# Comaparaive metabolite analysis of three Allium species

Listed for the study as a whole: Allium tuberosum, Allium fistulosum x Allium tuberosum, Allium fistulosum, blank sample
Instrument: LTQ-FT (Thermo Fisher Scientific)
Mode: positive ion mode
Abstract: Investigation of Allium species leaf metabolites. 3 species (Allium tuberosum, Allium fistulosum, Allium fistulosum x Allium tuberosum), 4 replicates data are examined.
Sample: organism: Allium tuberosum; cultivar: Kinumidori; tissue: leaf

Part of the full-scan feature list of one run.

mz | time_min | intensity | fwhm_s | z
988.472 | 22.11 | 3.0e4 | 10 | -
453.233 | 22.13 | 1.1e5 | 16 | 1
470.260 | 22.13 | 3.1e4 | 14 | -
269.138 | 22.13 | 2.0e4 | 18 | -
1101.666 | 22.13 | 1.7e4 | 31 | -
142.098 | 22.16 | 5.6e4 | 18 | -
624.292 | 22.16 | 3.1e4 | 7 | -
354.068 | 22.19 | 7.6e4 | 18 | -
945.316 | 22.19 | 3.8e4 | 14 | 1
556.001 | 22.19 | 2.2e4 | 12 | -
758.570 | 22.19 | 2.2e4 | 14 | -
477.993 | 22.19 | 1.9e4 | 13 | -
473.111 | 22.28 | 5.6e4 | 9 | -
436.218 | 22.28 | 5.0e4 | 9 | -
386.015 | 22.28 | 3.7e4 | 42 | -
401.181 | 22.28 | 3.4e4 | 9 | -
812.420 | 22.28 | 2.0e4 | 15 | -
872.694 | 22.28 | 1.7e4 | 18 | -
249.206 | 22.31 | 4.2e4 | 44 | -
419.191 | 22.31 | 4.0e4 | 11 | -
377.041 | 22.34 | 5.1e4 | 368 | -
435.259 | 22.34 | 2.5e4 | 15 | -
198.185 | 22.34 | 2.3e4 | 46 | -
376.032 | 22.34 | 2.3e4 | 88 | -
309.998 | 22.34 | 1.9e4 | 23 | -
223.064 | 22.34 | 1.6e4 | 7 | -
357.062 | 22.37 | 5.6e4 | 62 | -
810.902 | 22.37 | 5.1e4 | 18 | -
395.192 | 22.37 | 5.0e4 | 19 | -
556.112 | 22.37 | 2.0e4 | 13 | -
208.082 | 22.37 | 1.8e4 | 20 | -
224.012 | 22.41 | 7.4e4 | 35 | -
587.307 | 22.41 | 4.3e4 | 7 | -
461.166 | 22.41 | 4.0e4 | 33 | -
475.218 | 22.41 | 3.1e4 | 13 | -
181.122 | 22.41 | 2.0e4 | 9 | -
1102.670 | 22.41 | 1.5e4 | 16 | -
811.387 | 22.41 | 1.4e4 | 20 | -
142.098 | 22.44 | 5.1e4 | 17 | -
224.186 | 22.44 | 2.3e4 | 60 | -
477.246 | 22.44 | 1.7e4 | 9 | -
494.260 | 22.47 | 9.5e4 | 11 | 1
469.354 | 22.47 | 3.0e4 | 43 | -
427.042 | 22.47 | 2.8e4 | 31 | -
696.193 | 22.47 | 2.6e4 | 9 | -
302.020 | 22.47 | 1.7e4 | 20 | -
378.027 | 22.50 | 1.5e4 | 38 | -
306.999 | 22.53 | 3.5e4 | 163 | -
367.160 | 22.56 | 3.2e4 | 7 | -
541.282 | 22.56 | 2.1e4 | 30 | -
428.098 | 22.59 | 4.6e4 | 9 | -
241.075 | 22.59 | 4.1e4 | 9 | -
378.040 | 22.59 | 2.9e4 | 9 | -
872.493 | 22.59 | 2.6e4 | 15 | -
282.101 | 22.59 | 2.0e4 | 13 | -
810.342 | 22.59 | 1.7e4 | 44 | -
308.000 | 22.62 | 1.5e4 | 24 | -
609.291 | 22.65 | 8.3e4 | 276 | -
810.400 | 22.65 | 6.2e4 | 202 | -
1131.452 | 22.65 | 5.5e4 | 9 | 1
540.947 | 22.68 | 2.9e4 | 91 | -
756.006 | 22.71 | 1.1e5 | 8 | -
609.217 | 22.71 | 5.6e4 | 13 | -
810.936 | 22.71 | 3.0e4 | 91 | -
810.450 | 22.71 | 1.9e4 | 33 | 2
579.208 | 22.75 | 5.9e4 | 10 | -
315.093 | 22.75 | 3.0e4 | 89 | -
137.009 | 22.78 | 7.3e4 | 13 | -
178.036 | 22.78 | 5.5e4 | 11 | -
1293.505 | 22.78 | 4.8e4 | 13 | 1
475.217 | 22.84 | 1.0e5 | 9 | -
492.244 | 22.84 | 8.3e4 | 9 | -
477.233 | 22.84 | 5.9e4 | 7 | -
378.040 | 22.84 | 3.2e4 | 64 | -
811.377 | 22.84 | 1.6e4 | 53 | -
611.190 | 22.87 | 7.9e4 | 9 | -
494.260 | 22.87 | 2.1e4 | 7 | -
419.178 | 22.87 | 1.6e4 | 9 | -
514.137 | 22.90 | 8.3e4 | 7 | -
436.218 | 22.90 | 8.2e4 | 11 | -
609.201 | 22.90 | 2.1e4 | 15 | -
378.029 | 22.90 | 1.7e4 | 11 | -
519.318 | 22.93 | 9.8e4 | 9 | -
241.074 | 22.93 | 6.0e4 | 40 | -
337.041 | 22.93 | 3.8e4 | 9 | -
811.437 | 22.93 | 1.8e4 | 24 | -
142.097 | 22.96 | 4.8e4 | 28 | -
609.291 | 22.99 | 8.5e4 | 9 | -
432.095 | 22.99 | 6.5e4 | 9 | -
395.191 | 22.99 | 3.2e4 | 11 | -
224.012 | 23.03 | 5.0e4 | 20 | -
810.434 | 23.06 | 4.4e4 | 117 | -
522.017 | 23.06 | 2.4e4 | 15 | -
378.027 | 23.06 | 1.5e4 | 63 | -
137.009 | 23.08 | 6.9e4 | 16 | -
491.970 | 23.08 | 6.0e4 | 18 | -
396.995 | 23.08 | 2.6e4 | 29 | -
273.010 | 23.11 | 1.0e5 | 9 | -
469.354 | 23.11 | 5.2e4 | 42 | -
899.393 | 23.11 | 4.2e4 | 7 | -
810.377 | 23.11 | 3.6e4 | 29 | 2
459.230 | 23.11 | 3.5e4 | 22 | -
1495.685 | 23.11 | 2.5e4 | 22 | -
463.126 | 23.14 | 4.8e4 | 16 | -
611.233 | 23.14 | 4.8e4 | 9 | -
493.063 | 23.14 | 4.2e4 | 42 | -
1293.503 | 23.14 | 3.6e4 | 9 | -
417.933 | 23.14 | 2.9e4 | 7 | -
419.191 | 23.17 | 1.0e5 | 13 | -
473.110 | 23.17 | 8.9e4 | 9 | -
436.218 | 23.20 | 7.0e4 | 9 | -
178.036 | 23.20 | 4.1e4 | 14 | -
474.106 | 23.20 | 3.4e4 | 9 | -
426.233 | 23.20 | 2.8e4 | 14 | -
379.160 | 23.23 | 3.6e4 | 7 | -
610.294 | 23.23 | 2.6e4 | 13 | -
593.189 | 23.26 | 7.9e4 | 7 | 2
401.974 | 23.29 | 4.0e4 | 44 | -
1131.418 | 23.29 | 3.6e4 | 9 | 1
969.373 | 23.29 | 3.4e4 | 8 | -
378.027 | 23.29 | 1.6e4 | 22 | -
661.252 | 23.32 | 7.1e4 | 9 | -
607.333 | 23.32 | 6.7e4 | 9 | -
785.382 | 23.32 | 2.3e4 | 13 | -
810.342 | 23.36 | 1.1e5 | 11 | -
476.213 | 23.36 | 6.6e4 | 7 | -
249.206 | 23.36 | 4.5e4 | 99 | -
537.150 | 23.36 | 2.8e4 | 33 | -
1079.472 | 23.39 | 6.5e4 | 9 | 3
337.041 | 23.39 | 5.4e4 | 11 | -
354.068 | 23.39 | 5.2e4 | 11 | -
810.570 | 23.39 | 4.0e4 | 13 | -
282.101 | 23.39 | 3.1e4 | 35 | -
945.316 | 23.39 | 2.8e4 | 11 | -
809.820 | 23.39 | 2.7e4 | 11 | -
419.191 | 23.42 | 8.9e4 | 9 | -
496.218 | 23.45 | 1.0e5 | 11 | 1
142.098 | 23.45 | 5.7e4 | 31 | -
521.260 | 23.45 | 4.9e4 | 7 | -
625.344 | 23.45 | 3.6e4 | 12 | -
382.029 | 23.45 | 2.2e4 | 16 | -
376.030 | 23.45 | 1.9e4 | 14 | -
395.191 | 23.48 | 3.0e4 | 5 | -
872.493 | 23.50 | 1.9e4 | 22 | -
306.999 | 23.53 | 3.0e4 | 25 | -
477.233 | 23.53 | 2.8e4 | 7 | -
376.046 | 23.56 | 1.8e4 | 296 | -
409.207 | 23.60 | 4.7e4 | 11 | -
611.288 | 23.60 | 4.4e4 | 237 | -
985.394 | 23.60 | 2.6e4 | 9 | -
241.074 | 23.63 | 6.7e4 | 27 | -
236.184 | 23.63 | 4.4e4 | 78 | -
810.953 | 23.65 | 1.7e4 | 83 | -
610.295 | 23.69 | 2.8e4 | 15 | -
427.042 | 23.69 | 2.5e4 | 42 | -
461.166 | 23.69 | 1.8e4 | 52 | -
459.229 | 23.72 | 4.5e4 | 19 | -
459.210 | 23.72 | 2.7e4 | 13 | -
572.180 | 23.72 | 2.5e4 | 24 | -
235.176 | 23.72 | 1.6e4 | 59 | -
481.265 | 23.75 | 2.9e4 | 43 | -
419.264 | 23.75 | 2.6e4 | 7 | -
239.212 | 23.75 | 1.6e4 | 33 | -
379.039 | 23.78 | 6.6e4 | 52 | -
198.185 | 23.78 | 2.2e4 | 20 | -
812.423 | 23.78 | 1.7e4 | 11 | -
395.191 | 23.81 | 2.7e4 | 8 | -
388.160 | 23.84 | 1.1e5 | 12 | -
384.129 | 23.84 | 8.4e4 | 12 | -
741.261 | 23.84 | 5.6e4 | 8 | -
590.094 | 23.84 | 5.1e4 | 12 | -
425.053 | 23.84 | 4.9e4 | 10 | -
512.665 | 23.84 | 4.7e4 | 8 | -
970.429 | 23.84 | 4.3e4 | 10 | -
235.182 | 23.84 | 2.7e4 | 15 | -
999.374 | 23.87 | 7.1e4 | 21 | 1
459.234 | 23.87 | 2.3e4 | 24 | -
478.265 | 23.91 | 9.6e4 | 10 | -
539.234 | 23.91 | 9.6e4 | 11 | -
443.228 | 23.91 | 6.3e4 | 10 | -
223.064 | 23.94 | 2.0e4 | 38 | -
945.318 | 23.94 | 2.0e4 | 13 | -
308.001 | 23.94 | 1.8e4 | 29 | -
224.012 | 23.97 | 9.6e4 | 39 | -
230.085 | 23.97 | 2.6e4 | 15 | -
376.031 | 23.97 | 2.2e4 | 57 | -
998.464 | 24.00 | 9.1e4 | 7 | 1
499.735 | 24.00 | 8.7e4 | 7 | -
579.208 | 24.00 | 8.6e4 | 9 | -
357.062 | 24.00 | 6.9e4 | 42 | -
626.245 | 24.03 | 3.1e4 | 6 | -
810.843 | 24.03 | 1.8e4 | 56 | -
457.207 | 24.06 | 2.5e4 | 15 | -
985.395 | 24.10 | 7.9e4 | 10 | 1
306.999 | 24.10 | 3.5e4 | 38 | -
603.314 | 24.10 | 2.8e4 | 22 | -
190.071 | 24.10 | 2.5e4 | 45 | -
810.883 | 24.10 | 2.3e4 | 66 | 2
376.027 | 24.13 | 1.4e4 | 22 | -
818.914 | 24.17 | 1.7e4 | 29 | -
306.999 | 24.22 | 3.7e4 | 86 | -
624.229 | 24.22 | 3.4e4 | 7 | -
1040.533 | 24.22 | 2.7e4 | 9 | 2
485.239 | 24.22 | 2.6e4 | 13 | -
680.199 | 24.25 | 6.6e4 | 9 | -
333.104 | 24.25 | 3.5e4 | 79 | -
921.472 | 24.25 | 3.2e4 | 7 | -
969.374 | 24.25 | 2.7e4 | 13 | -
391.285 | 24.25 | 2.0e4 | 91 | -
651.245 | 24.25 | 2.0e4 | 10 | -
224.012 | 24.28 | 1.1e5 | 31 | -
605.318 | 24.28 | 2.2e4 | 13 | -
378.028 | 24.28 | 1.7e4 | 24 | -
809.856 | 24.31 | 3.3e4 | 55 | -
811.438 | 24.31 | 1.6e4 | 51 | -
1101.668 | 24.31 | 1.5e4 | 9 | -
142.098 | 24.34 | 5.3e4 | 12 | -
224.186 | 24.34 | 1.5e4 | 19 | -
242.074 | 24.37 | 1.8e4 | 40 | -
599.227 | 24.40 | 8.9e4 | 9 | -
561.163 | 24.40 | 2.1e4 | 12 | -
241.074 | 24.43 | 9.8e4 | 36 | -
445.244 | 24.43 | 9.1e4 | 7 | 1
599.217 | 24.43 | 2.5e4 | 7 | -
431.081 | 24.46 | 2.2e4 | 19 | -
812.422 | 24.46 | 2.1e4 | 11 | -
142.098 | 24.49 | 6.1e4 | 17 | -
810.380 | 24.49 | 3.5e4 | 66 | -
470.357 | 24.49 | 1.6e4 | 15 | -
610.295 | 24.52 | 3.2e4 | 50 | -
249.206 | 24.52 | 3.0e4 | 7 | -
302.020 | 24.52 | 2.4e4 | 13 | -
603.646 | 24.52 | 1.9e4 | 12 | -
224.012 | 24.55 | 1.1e5 | 19 | -
315.093 | 24.55 | 4.6e4 | 41 | -
1103.705 | 24.55 | 1.8e4 | 14 | -
811.107 | 24.55 | 1.5e4 | 8 | -
357.062 | 24.57 | 7.9e4 | 28 | 1
810.902 | 24.57 | 6.8e4 | 114 | -
190.071 | 24.57 | 1.9e4 | 37 | -
526.065 | 24.60 | 3.8e4 | 8 | -
603.481 | 24.60 | 2.7e4 | 36 | -
223.064 | 24.60 | 1.8e4 | 28 | -
282.101 | 24.63 | 4.4e4 | 53 | -
269.810 | 24.63 | 2.0e4 | 10 | -
241.074 | 24.65 | 1.1e5 | 29 | -
593.151 | 24.65 | 7.0e4 | 22 | -
461.166 | 24.65 | 1.9e4 | 25 | -
359.751 | 24.65 | 1.8e4 | 15 | -
309.998 | 24.65 | 1.6e4 | 28 | -
463.254 | 24.68 | 1.1e5 | 7 | -
1206.715 | 24.68 | 3.1e4 | 19 | -
610.177 | 24.68 | 2.1e4 | 20 | -
599.227 | 24.71 | 6.7e4 | 7 | -
1206.514 | 24.71 | 5.0e4 | 18 | -
671.422 | 24.71 | 4.2e4 | 7 | -
625.344 | 24.71 | 2.8e4 | 12 | -
378.027 | 24.71 | 2.0e4 | 49 | -
610.306 | 24.71 | 1.6e4 | 72 | -
198.185 | 24.74 | 1.4e4 | 13 | -
178.036 | 24.77 | 7.8e4 | 7 | -
609.311 | 24.77 | 1.5e4 | 46 | -
1495.670 | 24.80 | 2.2e4 | 20 | -
533.129 | 24.83 | 6.1e4 | 18 | 1
178.036 | 24.86 | 9.6e4 | 11 | -
607.202 | 24.86 | 7.3e4 | 9 | 1
1206.316 | 24.86 | 3.4e4 | 23 | -
266.233 | 24.86 | 3.4e4 | 55 | -
401.974 | 24.86 | 1.9e4 | 16 | -
1113.441 | 24.89 | 9.0e4 | 8 | -
559.184 | 24.92 | 9.6e4 | 10 | -
505.265 | 24.92 | 7.5e4 | 8 | -
522.291 | 24.92 | 6.5e4 | 8 | -
617.153 | 24.92 | 3.3e4 | 10 | -
378.040 | 24.92 | 3.2e4 | 17 | -
580.260 | 24.95 | 4.0e4 | 6 | -
1102.670 | 24.95 | 1.9e4 | 15 | -
381.036 | 24.98 | 3.8e4 | 25 | -
208.082 | 24.98 | 2.6e4 | 20 | -
527.119 | 25.01 | 4.3e4 | 15 | -
699.112 | 25.05 | 5.6e4 | 19 | 1
545.129 | 25.05 | 5.3e4 | 11 | -
540.947 | 25.05 | 2.8e4 | 85 | -
782.100 | 25.05 | 2.7e4 | 23 | -
387.092 | 25.08 | 2.8e4 | 11 | -
1171.415 | 25.08 | 2.7e4 | 17 | -
753.147 | 25.08 | 1.7e4 | 13 | -
241.075 | 25.11 | 8.8e4 | 7 | -
350.060 | 25.11 | 6.5e4 | 11 | -
198.185 | 25.11 | 1.9e4 | 44 | -
302.020 | 25.14 | 2.2e4 | 42 | -
241.074 | 25.17 | 1.0e5 | 23 | -
208.082 | 25.17 | 1.8e4 | 22 | -
625.344 | 25.20 | 6.3e4 | 17 | -
1296.517 | 25.20 | 2.6e4 | 11 | -
558.920 | 25.20 | 1.6e4 | 9 | -
357.062 | 25.27 | 9.5e4 | 46 | 1
142.098 | 25.27 | 5.4e4 | 41 | -
539.606 | 25.27 | 2.1e4 | 33 | -
239.212 | 25.27 | 1.9e4 | 30 | -
563.129 | 25.30 | 2.8e4 | 8 | -
224.012 | 25.33 | 1.1e5 | 7 | -
427.042 | 25.33 | 3.5e4 | 43 | -
658.086 | 25.36 | 5.6e4 | 31 | -
386.015 | 25.36 | 5.6e4 | 43 | -
1325.977 | 25.36 | 2.8e4 | 17 | -
423.223 | 25.36 | 2.3e4 | 19 | -
419.191 | 25.39 | 7.2e4 | 9 | -
1325.777 | 25.39 | 2.9e4 | 31 | -
431.081 | 25.39 | 2.5e4 | 23 | -
810.879 | 25.39 | 2.5e4 | 50 | -
628.196 | 25.39 | 2.0e4 | 7 | -
224.012 | 25.42 | 1.1e5 | 43 | -
142.098 | 25.42 | 5.7e4 | 15 | -
359.745 | 25.42 | 2.8e4 | 24 | -
215.850 | 25.42 | 2.3e4 | 16 | -
609.240 | 25.42 | 1.8e4 | 25 | -
1069.767 | 25.45 | 8.2e4 | 9 | 3
514.138 | 25.45 | 6.4e4 | 11 | -
436.218 | 25.45 | 6.4e4 | 16 | -
377.041 | 25.45 | 5.8e4 | 130 | -
454.114 | 25.45 | 4.7e4 | 9 | -
1070.832 | 25.45 | 3.3e4 | 7 | -
539.630 | 25.45 | 2.4e4 | 16 | -
1070.192 | 25.45 | 2.0e4 | 9 | -
215.848 | 25.45 | 1.9e4 | 18 | -
459.223 | 25.48 | 7.2e4 | 14 | -
805.331 | 25.48 | 4.8e4 | 9 | -
951.389 | 25.48 | 4.3e4 | 7 | -
359.749 | 25.48 | 2.6e4 | 12 | -
190.072 | 25.48 | 1.6e4 | 26 | -
610.306 | 25.48 | 1.5e4 | 38 | -
969.400 | 25.51 | 7.7e4 | 9 | -
249.206 | 25.51 | 4.1e4 | 14 | -
419.191 | 25.54 | 5.7e4 | 9 | -
266.233 | 25.54 | 3.5e4 | 47 | -
757.422 | 25.54 | 2.8e4 | 9 | -
810.450 | 25.54 | 2.4e4 | 58 | -
236.184 | 25.57 | 4.1e4 | 11 | -
142.098 | 25.57 | 3.8e4 | 14 | -
269.809 | 25.57 | 2.1e4 | 31 | -
316.093 | 25.57 | 1.8e4 | 14 | -
811.381 | 25.57 | 1.8e4 | 29 | -
386.040 | 25.60 | 3.8e4 | 11 | -
178.035 | 25.60 | 3.3e4 | 9 | -
818.414 | 25.60 | 2.1e4 | 25 | -
224.012 | 25.63 | 7.5e4 | 16 | -
895.362 | 25.63 | 6.0e4 | 11 | -
812.420 | 25.66 | 2.1e4 | 28 | -
241.074 | 25.69 | 1.1e5 | 9 | -
807.346 | 25.69 | 6.2e4 | 9 | -
142.098 | 25.69 | 5.0e4 | 16 | -
593.151 | 25.69 | 3.4e4 | 19 | -
480.280 | 25.69 | 3.3e4 | 7 | -
539.623 | 25.69 | 2.6e4 | 16 | -
810.903 | 25.72 | 6.3e4 | 22 | -
1495.670 | 25.72 | 2.2e4 | 20 | -
609.291 | 25.78 | 9.2e4 | 209 | -
623.328 | 25.78 | 3.1e4 | 18 | -
514.138 | 25.84 | 4.4e4 | 8 | -
446.111 | 25.89 | 4.3e4 | 7 | -
386.040 | 25.89 | 3.7e4 | 10 | -
418.280 | 25.92 | 5.0e4 | 7 | -
547.275 | 25.92 | 2.6e4 | 9 | -
224.012 | 25.95 | 5.6e4 | 30 | -
580.166 | 25.98 | 4.2e4 | 26 | -
437.238 | 25.98 | 3.1e4 | 9 | -
810.873 | 25.98 | 3.0e4 | 37 | -
704.091 | 25.98 | 2.1e4 | 14 | -
269.813 | 25.98 | 2.0e4 | 14 | -
269.810 | 25.98 | 1.8e4 | 16 | -
540.941 | 25.98 | 1.5e4 | 21 | -
486.270 | 26.04 | 5.6e4 | 9 | -
533.129 | 26.04 | 2.4e4 | 16 | -
459.223 | 26.04 | 1.7e4 | 9 | -
462.270 | 26.07 | 3.4e4 | 11 | -
461.238 | 26.07 | 2.7e4 | 9 | -
623.327 | 26.10 | 2.0e4 | 11 | -
142.097 | 26.13 | 5.4e4 | 11 | -
807.329 | 26.19 | 8.4e4 | 9 | 1
861.264 | 26.19 | 3.7e4 | 10 | -
810.884 | 26.19 | 2.8e4 | 34 | -
755.406 | 26.22 | 2.8e4 | 14 | -
377.041 | 26.24 | 6.6e4 | 113 | -
376.032 | 26.24 | 3.0e4 | 47 | -
382.029 | 26.24 | 2.8e4 | 64 | -
563.132 | 26.24 | 1.5e4 | 20 | -
540.604 | 26.24 | 1.5e4 | 18 | -
325.113 | 26.27 | 7.2e4 | 9 | -
453.176 | 26.27 | 5.6e4 | 9 | -
589.323 | 26.27 | 5.4e4 | 9 | -
283.570 | 26.27 | 4.5e4 | 9 | -
1045.507 | 26.27 | 3.2e4 | 7 | -
379.038 | 26.30 | 8.8e4 | 196 | -
1079.462 | 26.30 | 8.4e4 | 9 | 1
437.238 | 26.30 | 7.6e4 | 11 | -
498.146 | 26.30 | 7.3e4 | 7 | -
348.129 | 26.30 | 5.4e4 | 7 | -
610.275 | 26.30 | 4.4e4 | 20 | -
571.112 | 26.30 | 4.2e4 | 11 | -
